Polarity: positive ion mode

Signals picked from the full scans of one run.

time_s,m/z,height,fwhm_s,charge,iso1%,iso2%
297,158.961,1.1e4,159,-,-,-
297,237.002,5.6e3,4,-,-,-
297,236.999,5.4e3,9,-,-,-
297,177.951,4.8e3,10,-,-,-
298,231.907,6.8e3,3,-,-,-
298,344.218,4.8e3,3,-,-,-
299,583.255,8.5e3,3,1,38,-
299,385.306,5.8e3,3,-,-,-
299,177.955,4.6e3,9,-,-,-
299,288.287,7.4e3,3,1,21,-
299,245.080,6.5e3,4,-,-,-
300,126.990,5.2e3,10,-,-,-
300,605.550,4.5e3,41,-,-,-
301,88.952,1.9e4,2,-,-,-
301,188.919,1.4e4,2,-,-,-
301,318.877,1.3e4,2,-,-,-
301,101.949,1.1e4,70,-,-,-
301,231.908,9.3e3,18,-,-,-
301,273.955,7.4e3,13,-,-,-
301,100.112,5.9e3,1,-,-,-
301,192.941,5.7e3,1,-,-,-
301,414.299,2.4e4,3,1,25,4
301,167.013,1.7e4,259,-,-,-
301,272.936,9.6e3,6,-,-,-
301,73.532,5.0e3,194,-,-,-
301,272.257,9.0e3,3,-,-,-
302,254.249,6.0e3,3,-,-,-
304,255.945,1.4e4,29,-,-,-
304,282.903,4.4e3,24,-,-,-
304,272.933,9.0e3,9,-,-,-
305,288.287,3.3e4,3,1,19,-
306,537.205,2.1e4,3,1,22,10
306,535.203,1.9e4,3,-,-,-
307,318.107,1.2e4,3,1,15,50
307,126.990,5.1e3,9,-,-,-
307,112.978,1.7e4,203,-,-,-
308,255.251,5.4e3,3,-,-,-
309,214.252,2.1e4,3,-,-,-
310,348.989,8.0e3,4,-,-,-
310,350.986,7.6e3,4,-,-,-
311,388.305,8.9e3,3,-,-,-
312,256.299,7.9e3,2,-,-,-
312,419.239,5.2e3,3,-,-,-
312,255.942,1.2e4,3,-,-,-
312,605.552,4.8e3,10,-,-,-
313,344.201,3.6e4,2,1,24,3
313,229.269,7.1e3,2,-,-,-
313,230.246,2.7e4,2,1,15,-
313,134.117,6.0e3,261,-,-,-
313,356.199,5.1e3,3,-,-,-
316,255.945,1.2e4,3,-,-,-
316,839.257,8.1e3,3,-,-,-
316,238.216,6.2e3,3,-,-,-
317,839.865,6.8e3,3,-,-,-
317,847.052,6.5e3,3,-,-,-
317,839.461,1.1e4,3,-,-,-
317,839.660,9.9e3,3,-,-,-
317,846.851,5.9e3,3,-,-,-
317,847.252,5.3e3,3,-,-,-
317,359.569,1.1e4,2,-,-,-
317,272.933,8.1e3,3,-,-,-
319,272.936,8.1e3,2,-,-,-
319,174.127,2.0e4,3,1,12,-
319,298.274,1.8e4,2,1,18,-
319,320.256,9.5e3,2,1,19,-
319,236.999,5.1e3,9,-,-,-
319,126.994,4.8e3,5,-,-,-
320,324.235,1.4e4,3,1,24,-
322,372.582,3.2e4,2,1,20,-
323,231.907,6.8e3,4,-,-,-
323,218.151,5.4e3,8,-,-,-
325,453.168,7.3e3,3,1,24,-
325,437.193,2.3e4,3,1,22,5
325,415.212,7.9e3,3,1,26,-
325,414.320,7.7e3,3,1,23,-
325,126.991,5.2e3,40,-,-,-
326,429.368,2.2e4,3,1,24,-
326,268.261,1.2e4,3,1,24,-
326,215.092,5.4e3,68,-,-,-
327,346.197,1.8e4,3,-,-,-
327,346.201,1.6e4,4,1,20,-
327,459.465,3.7e4,3,1,5,-
327,238.112,3.3e4,3,2,23,-
327,159.075,9.9e3,3,-,-,-
327,325.139,9.8e3,3,1,18,-
327,307.128,9.0e3,3,-,-,-
327,521.217,5.4e3,3,1,25,-
328,482.321,7.6e3,3,1,22,-
328,231.907,6.5e3,4,-,-,-
328,492.307,7.1e3,3,1,31,-
328,236.999,5.1e3,11,-,-,-
328,603.534,4.3e3,73,-,-,-
329,337.234,8.1e3,5,-,-,-
330,253.633,7.4e3,3,-,-,-
330,468.309,3.4e4,2,1,22,4
330,104.106,6.2e3,4,-,-,-
330,457.230,5.6e3,4,1,24,-
331,298.044,3.6e4,2,-,-,-
331,362.890,2.4e4,3,-,-,-
331,88.952,2.1e4,1,-,-,-
331,188.921,1.5e4,2,-,-,-
331,316.055,1.2e4,2,-,-,-
331,318.876,1.0e4,1,-,-,-
331,273.955,6.3e3,10,-,-,-
331,192.940,6.2e3,2,-,-,-
331,77.037,5.1e3,1,-,-,-
331,100.111,4.6e3,2,-,-,-
331,259.993,4.3e3,2,-,-,-
331,539.209,1.3e4,3,1,20,-
331,239.966,8.3e3,32,-,-,-
331,627.531,4.6e3,21,1,45,-
331,167.548,4.4e3,79,-,-,-
332,318.299,1.5e4,3,1,19,-
332,255.945,1.2e4,28,-,-,-
332,381.260,8.3e3,5,1,24,-
333,531.268,8.9e3,3,1,27,-
333,156.043,7.6e3,5,-,-,-
333,218.151,4.8e3,18,-,-,-
333,272.200,1.7e4,3,-,-,-
333,459.377,7.5e3,3,1,26,-
333,256.168,4.8e3,3,-,-,-
335,288.200,6.3e3,4,-,-,-
335,272.936,8.3e3,3,-,-,-
335,440.334,5.1e3,3,-,-,-
335,455.384,8.9e3,2,1,29,-
335,236.999,4.8e3,5,-,-,-
336,231.907,7.2e3,6,-,-,-
336,426.261,1.6e4,3,1,22,-
337,382.317,1.5e4,3,1,21,-
337,175.132,7.5e3,3,1,13,-
337,760.585,4.8e3,13,-,-,-
337,254.131,2.0e4,3,-,-,-
337,262.637,1.5e4,3,-,-,-
337,295.608,1.2e4,3,2,32,-
337,287.621,4.4e3,3,-,-,-
338,468.531,2.7e4,2,-,-,-
338,552.260,2.3e4,3,1,27,6
338,569.253,7.6e3,3,1,25,-
338,282.281,7.3e3,3,1,22,-
338,254.644,4.9e3,2,-,-,-
338,149.060,4.3e3,3,-,-,-
338,396.310,9.6e3,3,1,29,-
338,450.295,5.8e3,2,-,-,-
339,263.201,2.0e4,3,1,17,-
340,311.257,8.7e3,3,-,-,-
340,452.278,1.5e4,3,1,24,6
340,350.254,5.3e3,5,1,27,-
340,500.273,4.7e3,2,1,29,-
341,518.323,2.4e4,3,1,23,-
341,228.270,3.4e4,3,-,-,-
341,229.269,5.3e3,3,-,-,-
341,266.638,2.3e4,2,2,28,-
341,542.323,1.7e4,3,1,28,6
341,516.305,9.1e3,3,1,26,-
341,290.639,4.9e3,3,-,-,-
341,578.274,4.6e3,3,-,-,-
342,231.907,6.2e3,3,-,-,-
342,236.999,4.9e3,4,-,-,-
343,252.269,2.2e4,2,1,17,-
343,264.268,1.8e4,3,-,-,-
343,282.583,1.8e4,2,-,-,-
343,266.284,1.4e4,3,-,-,-
343,283.454,1.0e4,2,-,-,-
343,384.242,6.5e3,3,-,-,-
343,306.298,5.5e3,2,1,19,-
344,149.059,8.9e3,3,-,-,-
344,278.638,4.5e3,2,-,-,-
345,272.933,7.5e3,7,-,-,-
346,416.337,3.7e4,3,1,21,5
346,311.257,1.6e4,3,1,19,-
346,242.285,1.5e4,2,1,18,-
346,410.265,1.5e4,3,1,21,-
346,237.626,4.6e3,3,-,-,-
347,447.182,2.8e4,3,1,17,-
347,245.615,2.7e4,3,2,24,-
347,474.258,2.4e4,3,1,22,-
347,490.224,2.2e4,3,1,19,-
347,434.266,1.7e4,3,1,21,-
347,452.491,8.1e3,2,-,-,-
347,231.910,5.0e3,3,-,-,-
347,492.273,8.2e3,2,2,51,-
348,494.727,2.6e4,2,-,-,-
348,258.653,2.3e4,3,2,40,-
348,532.277,1.2e4,2,1,24,-
348,457.231,9.4e3,3,1,20,-
348,317.112,8.3e3,3,2,51,-
348,601.279,8.0e3,3,-,-,-
348,562.299,6.8e3,3,1,41,27
348,268.640,4.7e3,4,2,29,-
348,257.634,4.7e3,3,-,-,-
348,259.651,4.6e3,4,2,36,-
348,308.616,2.7e4,3,2,30,-
348,513.298,1.9e4,2,2,54,-
348,595.264,1.5e4,3,1,28,-
348,275.644,1.4e4,5,-,-,-
348,476.313,1.2e4,4,1,26,-
348,300.627,1.0e4,3,1,25,-
348,494.845,8.3e3,2,1,41,-
348,446.323,5.0e3,2,1,30,-
349,304.299,1.6e4,3,-,-,-
349,258.278,9.2e3,3,-,-,-
350,482.324,2.6e4,3,1,24,5
350,255.193,1.8e4,3,-,-,-
350,277.236,6.4e3,3,1,19,-
351,236.999,4.6e3,3,-,-,-
351,256.299,5.9e3,3,-,-,-
351,605.549,5.9e3,64,-,-,-
351,237.002,4.3e3,4,-,-,-
352,343.245,2.0e4,3,1,19,-
352,511.157,1.3e4,4,1,27,-
352,321.262,1.3e4,3,-,-,-
352,231.907,5.3e3,9,-,-,-
352,527.131,8.0e3,4,1,28,-
352,422.326,7.0e3,3,1,23,-
352,302.305,2.9e4,3,1,17,-
352,284.295,7.6e3,1,-,-,-
352,643.281,4.7e3,5,1,32,-
352,659.247,7.2e3,5,-,-,-
353,473.196,5.5e3,3,-,-,-
353,478.294,3.3e4,3,1,24,5
353,337.273,1.7e4,3,1,25,-
353,415.352,1.1e4,3,1,24,-
354,361.274,1.5e4,6,1,26,-
354,330.128,5.6e3,6,-,-,-
354,502.293,2.5e4,3,1,24,-
354,542.321,2.4e4,3,1,24,-
354,568.337,1.2e4,3,1,30,7
354,319.193,5.0e3,3,1,22,-
354,621.284,4.5e3,3,1,32,-
355,604.290,9.0e3,3,1,32,11
355,321.624,6.2e3,3,-,-,-
355,271.660,5.7e3,2,2,49,-
355,240.099,5.7e3,4,-,-,-
355,520.575,4.9e3,2,-,-,-
355,442.351,2.5e4,3,1,25,5
355,291.646,1.9e4,3,2,31,-
355,566.322,7.9e3,2,-,-,-
356,272.933,6.7e3,2,-,-,-
356,236.999,4.4e3,5,-,-,-
356,440.274,1.2e4,3,1,24,-
357,255.945,1.0e4,15,-,-,-
357,269.647,9.0e3,3,-,-,-
357,583.271,4.5e3,2,-,-,-
358,482.551,1.4e4,3,-,-,-
358,566.278,1.3e4,3,1,29,-
358,302.615,7.7e3,3,2,33,-
358,231.910,5.0e3,4,-,-,-
358,504.307,3.3e4,4,1,20,4
359,303.648,3.4e4,3,2,30,-
359,579.291,5.5e3,6,1,29,-
359,635.252,4.4e3,6,1,25,-
359,304.148,1.1e4,3,1,8,-
359,300.602,4.7e3,2,-,-,-
360,590.321,3.7e4,3,1,26,-
360,516.240,3.0e4,3,1,22,-
360,337.274,2.8e4,3,1,21,-
360,497.198,9.8e3,3,1,24,-
360,524.273,8.6e3,3,-,-,-
360,250.634,6.8e3,4,2,39,-
360,457.226,6.3e3,4,-,-,-
360,652.290,4.6e3,4,1,36,-
360,478.514,2.8e4,3,-,-,-
360,460.282,2.4e4,3,1,21,4
360,455.187,1.5e4,4,1,20,-
360,479.188,1.2e4,3,-,-,-
360,457.399,1.0e4,3,1,29,-
360,760.581,5.9e3,22,-,-,-
360,540.239,5.1e3,2,-,-,-
360,603.292,3.1e4,6,-,-,-
360,659.248,1.7e4,6,1,27,-
360,508.342,7.5e3,3,-,-,-
360,530.792,4.7e3,3,-,-,-
361,198.940,1.5e4,1,-,-,-
361,188.918,1.3e4,2,-,-,-
361,231.909,1.0e4,1,-,-,-
361,101.949,1.0e4,1,-,-,-
361,319.194,9.9e3,3,-,-,-
361,273.956,7.0e3,3,-,-,-
361,77.037,4.4e3,2,-,-,-
361,518.293,1.8e4,2,2,54,-
361,563.312,4.9e3,3,2,57,-
361,542.558,3.3e4,2,-,-,-
361,483.248,2.9e4,3,-,-,-
361,621.287,2.8e4,4,1,23,4
361,330.127,2.1e4,5,-,-,-
361,627.295,2.1e4,3,-,-,-
361,551.312,2.1e4,3,2,53,-
361,544.576,1.9e4,2,-,-,-
361,643.279,1.8e4,5,1,30,32
361,628.293,1.7e4,3,1,26,-
361,459.354,1.6e4,3,-,-,-
361,184.072,9.6e3,2,-,-,-
361,588.312,8.9e3,3,1,38,-
361,582.296,8.7e3,3,-,-,-
361,589.793,8.2e3,3,1,22,-
361,330.620,8.1e3,2,-,-,-
361,531.325,7.8e3,3,2,67,-
361,240.099,7.6e3,4,-,-,-
361,550.302,7.2e3,2,2,54,-
361,333.622,6.8e3,4,2,38,-
361,507.245,6.2e3,3,-,-,-
361,626.271,4.5e3,3,-,-,-
361,308.622,4.3e3,4,-,-,-
362,321.624,3.4e4,3,2,35,-
362,313.634,1.4e4,3,2,39,-
362,281.642,6.9e3,4,2,31,-
362,288.635,6.2e3,3,-,-,-
362,581.801,5.3e3,3,-,-,-
362,372.527,5.3e3,3,3,56,-
362,327.075,4.8e3,4,-,-,-
362,279.092,1.1e4,26,-,-,-
362,236.999,4.3e3,4,-,-,-
363,436.282,3.3e4,4,1,20,4
363,472.341,1.9e4,3,1,29,-
363,81.520,2.3e4,127,-,-,-
364,570.350,4.3e3,3,-,-,-
364,61.008,8.4e3,131,-,-,-
364,272.933,6.3e3,18,-,-,-
365,330.335,1.2e4,3,1,21,-
365,386.325,1.1e4,3,1,26,-
365,184.001,1.1e4,6,-,-,-
365,160.986,4.7e3,15,-,-,-
366,448.344,3.2e4,3,1,27,4
366,616.344,6.9e3,4,1,31,-
366,258.623,7.2e3,3,-,-,-
366,466.292,3.3e4,3,1,20,-
366,255.945,9.3e3,8,-,-,-
366,236.999,4.3e3,22,-,-,-
367,231.618,5.4e3,3,-,-,-
367,468.343,4.6e3,3,1,27,-
367,369.350,7.6e3,56,-,-,-
367,235.169,1.5e4,3,-,-,-
368,504.304,5.1e3,3,-,-,-
368,592.292,4.9e3,2,-,-,-
368,271.660,4.4e3,3,-,-,-
368,273.646,2.8e4,3,2,30,-
368,363.287,6.3e3,5,1,27,-
368,528.311,8.4e3,3,1,32,-
369,530.322,2.0e4,4,1,26,-
369,286.310,9.3e3,3,1,20,-
369,246.623,2.5e4,3,2,22,-
369,476.274,2.0e4,3,1,22,-
369,492.240,1.2e4,3,1,23,-
369,449.197,1.2e4,3,1,19,-
369,286.307,8.9e3,4,1,21,-
369,452.274,4.7e3,3,-,-,-
369,305.155,4.4e3,4,-,-,-
369,546.355,2.2e4,3,1,25,-
369,304.654,1.1e4,3,2,38,-
369,506.359,5.9e3,3,-,-,-
369,292.653,5.7e3,3,2,36,-
370,592.341,1.1e4,2,1,28,-
370,494.287,8.5e3,2,2,51,-
370,568.333,6.8e3,3,1,27,-
370,279.233,2.3e4,4,-,-,-
370,250.627,6.3e3,3,-,-,-
370,268.660,1.9e4,3,2,32,-
370,457.201,9.6e3,3,1,18,-
370,484.278,6.3e3,3,1,29,-
370,586.306,5.8e3,3,-,-,-
370,502.347,5.1e3,3,1,26,-
370,496.745,3.7e4,3,-,-,-
370,515.314,3.4e4,3,2,53,-
370,309.624,3.2e4,4,2,30,-
370,534.293,3.2e4,3,1,23,10
370,603.298,2.8e4,3,-,-,-
370,518.553,2.5e4,2,-,-,-
370,240.099,2.3e4,3,-,-,-
370,597.282,2.2e4,3,1,29,5
370,496.859,1.9e4,2,1,40,-
370,336.220,1.7e4,3,1,18,-
370,459.248,1.6e4,3,-,-,-
370,301.633,1.3e4,3,2,38,-
370,280.170,1.0e4,3,2,45,-
370,295.193,8.2e3,3,-,-,-
370,259.658,6.7e3,2,-,-,-
370,507.324,5.0e3,3,2,70,-
371,276.654,1.8e4,3,-,-,-
371,564.313,9.8e3,3,-,-,-
371,318.119,5.6e3,3,-,-,-
371,269.647,4.7e3,3,-,-,-
371,665.266,4.5e3,3,1,34,-
371,318.621,6.3e3,3,-,-,-
371,424.341,7.9e3,3,1,28,-
372,231.904,4.3e3,2,-,-,-
373,398.325,6.0e3,4,-,-,-
373,141.000,1.2e4,196,-,-,-
373,332.330,5.5e3,3,1,27,-
373,225.911,4.7e3,12,-,-,-
373,184.984,4.3e3,50,-,-,-
373,239.966,7.2e3,12,-,-,-
373,758.568,4.7e3,27,-,-,-
374,478.320,2.2e4,2,1,31,-
374,184.002,9.6e3,3,-,-,-
374,255.942,9.1e3,7,-,-,-
374,337.272,4.5e3,4,1,28,-
374,90.507,1.4e4,51,-,-,-
374,115.962,6.4e3,129,1,12,-
374,91.505,5.6e3,50,-,-,-
374,840.564,8.0e3,3,1,44,13
